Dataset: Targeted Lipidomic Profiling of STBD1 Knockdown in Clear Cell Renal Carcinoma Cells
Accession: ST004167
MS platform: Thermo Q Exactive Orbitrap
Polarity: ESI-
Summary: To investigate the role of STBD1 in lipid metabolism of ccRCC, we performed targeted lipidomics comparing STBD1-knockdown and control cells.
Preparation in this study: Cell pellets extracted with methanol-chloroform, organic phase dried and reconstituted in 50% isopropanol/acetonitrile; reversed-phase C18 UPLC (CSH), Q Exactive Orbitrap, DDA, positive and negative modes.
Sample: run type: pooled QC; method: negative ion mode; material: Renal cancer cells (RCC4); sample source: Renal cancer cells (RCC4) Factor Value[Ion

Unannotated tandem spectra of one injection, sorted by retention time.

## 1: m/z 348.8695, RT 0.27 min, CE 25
91.516 <3%>
97.479 <4%>
101.238 <3%>
165.087 <3%>
201.390 <3%>
248.973 <100%>
348.869 <21%>

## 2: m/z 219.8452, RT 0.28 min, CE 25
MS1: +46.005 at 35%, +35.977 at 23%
122.035 <4%>
127.869 <4%>
129.866 <87%>
136.004 <2%>
159.859 <3%>
160.841 <41%>
161.856 <43%>
174.864 <2%>
219.845 <100%>

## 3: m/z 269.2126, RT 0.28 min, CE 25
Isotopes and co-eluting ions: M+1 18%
89.944 <9%>
107.989 <10%>
107.997 <7%>
168.146 <8%>
269.212 <100%>

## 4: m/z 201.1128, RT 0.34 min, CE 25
99.924 <100%>
100.925 <6%>
201.113 <7%>

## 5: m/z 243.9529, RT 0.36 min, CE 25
99.924 <20%>
100.932 <44%>
115.919 <100%>
116.928 <5%>
120.029 <5%>
122.063 <6%>
134.894 <8%>
136.891 <6%>
158.975 <63%>
162.838 <11%>
183.855 <13%>
184.863 <5%>
185.864 <30%>
185.911 <6%>
199.851 <22%>
200.850 <85%>
201.866 <18%>
203.874 <10%>
215.845 <26%>
217.901 <18%>
225.798 <39%>

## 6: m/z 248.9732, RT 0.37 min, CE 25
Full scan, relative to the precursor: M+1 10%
248.919 <1%>
248.973 <100%>
249.016 <1%>
249.027 <1%>

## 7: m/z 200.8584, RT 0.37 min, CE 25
99.924 <21%>
200.859 <100%>

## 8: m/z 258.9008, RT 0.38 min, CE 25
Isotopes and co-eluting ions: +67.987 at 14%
99.924 <19%>
200.858 <100%>

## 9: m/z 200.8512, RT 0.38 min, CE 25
99.924 <100%>

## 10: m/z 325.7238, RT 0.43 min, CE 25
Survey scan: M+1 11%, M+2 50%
166.833 <2%>
197.857 <6%>
199.851 <100%>
325.724 <3%>

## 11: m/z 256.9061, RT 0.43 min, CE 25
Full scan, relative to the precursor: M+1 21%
97.930 <12%>
99.924 <11%>
116.927 <5%>
198.833 <4%>
198.864 <100%>
213.819 <6%>

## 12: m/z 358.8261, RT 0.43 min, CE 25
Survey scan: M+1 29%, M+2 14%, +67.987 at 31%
199.851 <100%>
300.783 <3%>

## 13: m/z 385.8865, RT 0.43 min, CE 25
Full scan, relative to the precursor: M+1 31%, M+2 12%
146.175 <4%>
199.851 <100%>
242.906 <6%>
267.787 <26%>
371.253 <6%>

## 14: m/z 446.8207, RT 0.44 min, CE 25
94.110 <9%>
199.850 <55%>
200.851 <100%>
221.215 <12%>
328.722 <11%>
360.170 <10%>

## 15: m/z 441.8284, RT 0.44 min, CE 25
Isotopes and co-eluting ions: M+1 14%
78.947 <12%>
197.856 <100%>
199.851 <77%>
224.264 <11%>
245.304 <11%>
312.134 <10%>
319.050 <12%>
323.729 <20%>
342.252 <13%>

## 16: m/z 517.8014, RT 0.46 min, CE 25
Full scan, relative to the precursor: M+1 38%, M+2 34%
164.196 <13%>
172.829 <14%>
199.851 <100%>
200.859 <51%>
265.122 <14%>
299.777 <28%>
499.260 <15%>

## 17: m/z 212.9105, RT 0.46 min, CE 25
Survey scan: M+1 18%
118.923 <100%>
169.085 <8%>
169.123 <8%>
191.219 <6%>
212.910 <98%>

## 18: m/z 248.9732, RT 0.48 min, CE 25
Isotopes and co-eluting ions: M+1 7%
248.919 <1%>
248.973 <100%>
249.016 <1%>
249.027 <1%>

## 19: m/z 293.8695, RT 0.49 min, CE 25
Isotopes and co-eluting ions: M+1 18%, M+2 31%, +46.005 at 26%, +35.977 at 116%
76.382 <19%>
94.169 <20%>
200.859 <100%>

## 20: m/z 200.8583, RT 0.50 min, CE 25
99.924 <19%>
200.859 <100%>

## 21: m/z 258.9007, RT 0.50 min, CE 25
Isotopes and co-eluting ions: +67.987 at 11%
99.924 <18%>
200.858 <100%>

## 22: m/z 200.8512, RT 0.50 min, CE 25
99.924 <100%>

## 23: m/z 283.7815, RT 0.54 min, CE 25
81.212 <1%>
97.477 <2%>
98.763 <1%>
113.521 <1%>
148.608 <1%>
199.851 <14%>
238.508 <1%>
254.107 <1%>
283.781 <100%>

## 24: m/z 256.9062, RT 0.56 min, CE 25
97.930 <9%>
99.924 <10%>
116.927 <4%>
198.832 <4%>
198.864 <100%>
213.819 <9%>

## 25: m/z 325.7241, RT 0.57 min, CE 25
197.856 <5%>
199.851 <100%>
325.725 <5%>

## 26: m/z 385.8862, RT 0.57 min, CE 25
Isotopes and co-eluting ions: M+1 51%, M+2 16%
136.181 <4%>
141.857 <4%>
199.850 <100%>
249.897 <4%>
267.786 <34%>
296.284 <5%>
299.776 <6%>
316.814 <5%>

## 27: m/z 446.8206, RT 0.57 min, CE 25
152.943 <7%>
199.835 <6%>
199.851 <39%>
200.851 <100%>
281.823 <7%>
328.722 <17%>

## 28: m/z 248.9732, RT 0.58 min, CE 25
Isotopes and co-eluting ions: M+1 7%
248.920 <1%>
248.973 <100%>
249.016 <1%>
249.027 <1%>

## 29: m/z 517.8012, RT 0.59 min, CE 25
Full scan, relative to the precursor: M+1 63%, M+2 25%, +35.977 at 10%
117.902 <19%>
199.850 <100%>
200.859 <57%>
289.164 <20%>
299.776 <30%>
320.256 <19%>
330.797 <22%>

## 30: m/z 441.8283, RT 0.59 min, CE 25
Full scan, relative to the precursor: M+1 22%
145.889 <13%>
197.856 <100%>
199.851 <69%>
277.757 <12%>
323.729 <34%>

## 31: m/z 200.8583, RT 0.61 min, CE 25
99.924 <21%>
200.859 <100%>

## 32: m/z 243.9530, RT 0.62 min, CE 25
99.924 <29%>
100.932 <37%>
115.919 <100%>
116.990 <8%>
158.974 <60%>
183.856 <17%>
185.863 <38%>
199.851 <35%>
200.850 <89%>
201.866 <29%>
203.874 <12%>
215.845 <52%>
217.901 <16%>
225.798 <28%>

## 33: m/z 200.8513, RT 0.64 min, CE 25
99.924 <100%>

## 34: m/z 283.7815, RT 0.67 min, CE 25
95.658 <1%>
98.360 <2%>
199.850 <14%>
211.471 <2%>
283.782 <100%>

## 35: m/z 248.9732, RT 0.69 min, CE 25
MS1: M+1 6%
248.919 <1%>
248.973 <100%>
249.027 <1%>

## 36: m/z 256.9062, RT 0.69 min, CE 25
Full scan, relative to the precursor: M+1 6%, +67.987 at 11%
97.930 <9%>
99.924 <9%>
116.927 <8%>
198.833 <4%>
198.864 <100%>
213.819 <9%>

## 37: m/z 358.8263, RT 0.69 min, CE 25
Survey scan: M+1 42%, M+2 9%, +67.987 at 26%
115.920 <2%>
199.851 <100%>
300.787 <2%>

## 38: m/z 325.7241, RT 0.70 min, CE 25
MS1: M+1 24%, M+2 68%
197.856 <8%>
199.851 <100%>
199.878 <2%>
325.724 <4%>

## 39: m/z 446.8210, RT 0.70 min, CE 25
125.078 <5%>
199.850 <47%>
200.851 <100%>
229.803 <6%>
260.879 <5%>
328.723 <8%>
423.299 <6%>
444.442 <6%>

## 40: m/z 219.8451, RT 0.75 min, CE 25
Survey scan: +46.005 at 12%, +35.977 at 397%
86.059 <2%>
99.924 <1%>
115.919 <1%>
116.903 <1%>
118.050 <2%>
120.898 <2%>
124.893 <5%>
125.872 <1%>
129.866 <4%>
130.039 <1%>
131.045 <2%>
132.049 <2%>
147.946 <2%>
148.097 <2%>
160.841 <37%>
161.856 <1%>
173.925 <2%>
175.072 <1%>
175.941 <7%>
176.074 <1%>
219.845 <100%>

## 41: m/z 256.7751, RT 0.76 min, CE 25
99.925 <2%>
111.018 <3%>
115.919 <2%>
126.904 <3%>
127.050 <3%>
128.034 <36%>
134.893 <3%>
135.894 <2%>
169.097 <3%>
177.010 <2%>
194.949 <5%>
195.076 <4%>
198.864 <12%>
213.088 <8%>
220.845 <38%>
221.012 <3%>
221.091 <2%>
238.940 <4%>
238.987 <2%>
239.067 <37%>
239.087 <2%>
256.777 <100%>

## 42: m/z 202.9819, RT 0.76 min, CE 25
87.055 <26%>
88.039 <6%>
96.008 <5%>
98.023 <3%>
99.924 <3%>
114.018 <5%>
116.928 <6%>
123.044 <11%>
123.876 <6%>
127.050 <3%>
129.066 <16%>
129.102 <3%>
141.066 <3%>
141.102 <4%>
145.061 <49%>
165.836 <33%>
166.832 <39%>
167.833 <10%>
173.056 <100%>
173.092 <37%>
185.057 <10%>
202.982 <3%>

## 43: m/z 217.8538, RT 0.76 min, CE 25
88.039 <100%>
89.023 <6%>
127.869 <5%>
128.034 <14%>
146.081 <41%>
159.859 <2%>
174.078 <4%>
200.058 <4%>
200.078 <4%>
217.853 <2%>

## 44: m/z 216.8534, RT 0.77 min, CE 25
88.039 <11%>
89.022 <5%>
100.932 <17%>
101.071 <38%>
115.919 <41%>
116.927 <21%>
127.050 <19%>
127.869 <9%>
128.034 <35%>
129.102 <7%>
130.086 <10%>
145.061 <6%>
155.082 <28%>
158.975 <25%>
173.092 <80%>
181.072 <12%>
184.858 <6%>
187.073 <11%>
187.108 <84%>
199.072 <100%>
199.851 <15%>
216.853 <34%>

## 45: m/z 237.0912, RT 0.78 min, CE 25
79.956 <3%>
94.923 <2%>
100.932 <5%>
102.927 <4%>
107.048 <4%>
112.984 <3%>
115.920 <17%>
116.927 <4%>
124.006 <2%>
132.923 <10%>
142.921 <4%>
168.027 <3%>
169.031 <17%>
180.066 <4%>
192.970 <9%>
237.091 <100%>

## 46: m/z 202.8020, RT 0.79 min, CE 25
99.924 <3%>
115.919 <2%>
116.049 <3%>
116.927 <3%>
127.050 <7%>
135.030 <79%>
145.061 <100%>
173.092 <6%>

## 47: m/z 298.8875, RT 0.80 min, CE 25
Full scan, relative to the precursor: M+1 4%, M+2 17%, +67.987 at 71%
94.924 <100%>
102.955 <30%>
104.953 <31%>
162.912 <3%>
187.108 <7%>
197.093 <9%>
230.901 <3%>
231.080 <7%>
231.135 <7%>

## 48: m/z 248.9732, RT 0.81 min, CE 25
112.984 <58%>
248.973 <100%>

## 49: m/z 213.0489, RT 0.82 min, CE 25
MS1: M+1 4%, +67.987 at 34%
127.050 <9%>
128.034 <2%>
145.061 <100%>

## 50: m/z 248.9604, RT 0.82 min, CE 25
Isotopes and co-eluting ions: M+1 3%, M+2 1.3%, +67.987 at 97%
112.984 <100%>

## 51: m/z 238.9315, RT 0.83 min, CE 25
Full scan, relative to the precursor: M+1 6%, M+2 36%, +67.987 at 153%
99.924 <10%>
102.956 <100%>
112.984 <8%>
171.066 <5%>
195.138 <3%>

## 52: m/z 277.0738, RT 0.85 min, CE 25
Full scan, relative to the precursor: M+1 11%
89.023 <4%>
113.023 <1%>
115.020 <6%>
130.032 <2%>
130.087 <1%>
136.137 <1%>
141.103 <1%>
146.081 <8%>
147.059 <1%>
157.030 <12%>
187.041 <29%>
209.079 <3%>
217.006 <1%>
217.052 <12%>
217.118 <4%>
247.064 <1%>
277.074 <100%>

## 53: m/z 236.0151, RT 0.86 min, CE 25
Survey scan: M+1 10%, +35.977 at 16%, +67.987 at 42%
88.038 <4%>
103.918 <5%>
124.006 <4%>
168.027 <100%>
236.015 <13%>

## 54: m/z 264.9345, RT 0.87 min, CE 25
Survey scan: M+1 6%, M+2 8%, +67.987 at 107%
98.947 <2%>
112.984 <100%>
114.023 <25%>
131.949 <2%>
178.814 <2%>
221.092 <3%>

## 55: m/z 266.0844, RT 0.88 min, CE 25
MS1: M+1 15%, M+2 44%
99.925 <3%>
112.984 <4%>
115.020 <100%>
115.919 <3%>
116.927 <10%>
221.985 <4%>
247.966 <4%>
266.084 <93%>

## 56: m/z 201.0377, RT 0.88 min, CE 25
88.039 <2%>
89.023 <100%>
99.924 <10%>
100.924 <4%>
115.920 <3%>
139.112 <10%>
157.086 <2%>
183.102 <6%>
201.037 <9%>

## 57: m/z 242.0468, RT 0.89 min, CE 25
78.957 <6%>
89.022 <6%>
97.930 <100%>
100.966 <7%>
115.919 <6%>
131.081 <11%>
152.994 <12%>
153.957 <21%>
164.149 <4%>
168.042 <26%>
171.006 <5%>
171.967 <62%>
174.059 <41%>
174.088 <8%>
174.108 <4%>
181.159 <31%>
191.792 <5%>
223.964 <5%>
224.166 <11%>
225.149 <97%>
242.048 <3%>

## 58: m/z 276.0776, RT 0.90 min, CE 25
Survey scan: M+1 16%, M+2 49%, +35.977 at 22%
75.138 <31%>
97.476 <34%>
107.335 <31%>
127.542 <36%>
132.671 <31%>
141.690 <38%>
276.077 <100%>

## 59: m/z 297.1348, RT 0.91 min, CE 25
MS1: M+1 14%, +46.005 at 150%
101.023 <50%>
163.060 <100%>
235.113 <22%>
297.136 <38%>

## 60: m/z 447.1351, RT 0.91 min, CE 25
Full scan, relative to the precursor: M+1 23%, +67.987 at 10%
97.476 <12%>
169.307 <5%>
198.325 <5%>
253.925 <6%>
277.043 <5%>
447.134 <100%>
